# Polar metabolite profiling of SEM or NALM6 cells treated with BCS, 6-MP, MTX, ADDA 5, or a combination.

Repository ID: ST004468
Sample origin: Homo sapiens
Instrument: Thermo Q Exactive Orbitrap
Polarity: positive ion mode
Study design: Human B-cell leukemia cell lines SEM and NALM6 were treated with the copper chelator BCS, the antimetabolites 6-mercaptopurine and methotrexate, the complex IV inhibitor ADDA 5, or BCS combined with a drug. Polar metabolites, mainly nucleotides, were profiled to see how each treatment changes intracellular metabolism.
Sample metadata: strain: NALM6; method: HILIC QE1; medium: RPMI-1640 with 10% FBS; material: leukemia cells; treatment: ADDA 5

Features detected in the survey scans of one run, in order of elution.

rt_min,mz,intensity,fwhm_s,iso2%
11.41,194.084,3.8e4,44,-
11.41,170.096,3.7e4,20,-
11.41,120.055,3.7e4,15,-
11.41,396.162,3.5e4,13,-
11.41,761.586,3.5e4,36,-
11.41,473.264,3.4e4,33,-
11.41,533.291,3.2e4,13,-
11.44,506.941,2.0e5,13,24
11.44,384.076,1.2e5,13,-
11.44,621.443,9.7e4,18,-
11.44,270.148,7.5e4,116,-
11.44,448.362,5.1e4,34,-
11.44,118.122,4.6e4,41,-
11.44,167.074,4.3e4,21,-
11.44,371.170,4.2e4,16,-
11.44,259.088,4.1e4,25,-
11.44,386.080,4.0e4,8,-
11.44,327.008,3.9e4,11,-
11.44,211.169,3.7e4,13,-
11.44,271.095,3.6e4,21,-
11.44,193.158,3.1e4,24,-
11.47,547.971,3.0e5,18,18
11.47,523.971,7.5e4,25,-
11.47,706.082,7.0e4,16,-
11.47,552.001,3.3e4,11,-
11.49,502.002,5.5e5,21,-
11.49,320.061,2.0e5,18,-
11.49,506.959,1.8e5,23,-
11.49,123.079,6.7e4,31,-
11.49,362.071,6.4e4,24,-
11.49,405.009,6.1e4,26,-
11.49,528.939,5.6e4,23,-
11.49,163.097,5.2e4,33,-
11.49,161.082,4.5e4,31,-
11.49,336.325,3.9e4,13,-
11.49,96.044,3.9e4,15,-
11.49,202.143,3.6e4,15,-
11.55,124.068,5.3e4,44,-
11.55,258.916,4.6e4,8,-
11.55,292.981,4.5e4,10,-
11.57,828.088,1.5e5,16,-
11.57,710.363,1.1e5,20,-
11.57,828.254,1.1e5,34,-
11.57,343.147,4.5e4,47,-
11.57,356.082,4.2e4,18,-
11.57,396.998,3.5e4,18,-
11.60,517.996,4.4e4,39,-
11.63,124.083,5.2e5,23,-
11.63,363.066,2.8e5,15,-
11.63,417.969,2.5e5,16,-
11.63,119.085,1.5e5,20,-
11.63,124.102,8.0e4,24,-
11.63,524.955,7.7e4,16,-
11.63,602.019,7.5e4,25,-
11.63,176.994,7.1e4,11,-
11.63,621.317,7.0e4,16,-
11.63,143.039,5.6e4,72,-
11.63,310.008,5.5e4,11,-
11.63,396.076,5.4e4,34,-
11.63,165.067,5.3e4,46,-
11.63,154.061,5.2e4,49,-
11.63,129.065,5.0e4,21,-
11.63,439.938,4.9e4,20,-
11.63,297.056,4.8e4,13,-
11.63,205.086,4.8e4,62,-
11.63,132.065,4.7e4,10,-
11.63,244.088,4.3e4,16,-
11.63,136.075,3.9e4,49,-
11.63,202.071,3.9e4,41,-
11.63,112.087,3.8e4,33,-
11.63,89.071,3.6e4,38,-
11.63,313.143,3.6e4,62,-
11.63,457.289,3.5e4,11,-
11.63,439.951,3.3e4,18,-
11.63,147.080,3.2e4,62,-
11.63,140.107,3.1e4,24,-
11.63,282.115,3.0e4,26,-
11.66,156.149,5.6e4,75,-
11.66,367.094,3.7e4,8,-
11.66,215.102,3.7e4,33,-
11.66,153.993,3.2e4,28,-
11.68,710.077,1.7e5,8,-
11.68,710.220,1.5e5,23,-
11.68,827.920,1.1e5,10,-
11.68,352.168,4.2e4,11,-
11.68,156.102,3.3e4,13,-
11.68,830.752,3.0e4,13,-
11.71,125.084,7.8e5,21,-
11.71,362.082,1.2e5,15,-
11.71,322.992,9.1e4,16,-
11.71,606.083,8.9e4,13,-
11.71,186.095,5.1e4,31,-
11.71,663.452,5.0e4,13,-
11.71,163.111,4.8e4,51,-
11.71,151.050,4.5e4,38,-
11.71,264.071,4.2e4,20,-
11.71,152.056,4.1e4,25,-
11.71,145.133,4.0e4,28,-
11.71,161.165,3.7e4,11,-
11.71,99.068,3.6e4,18,-
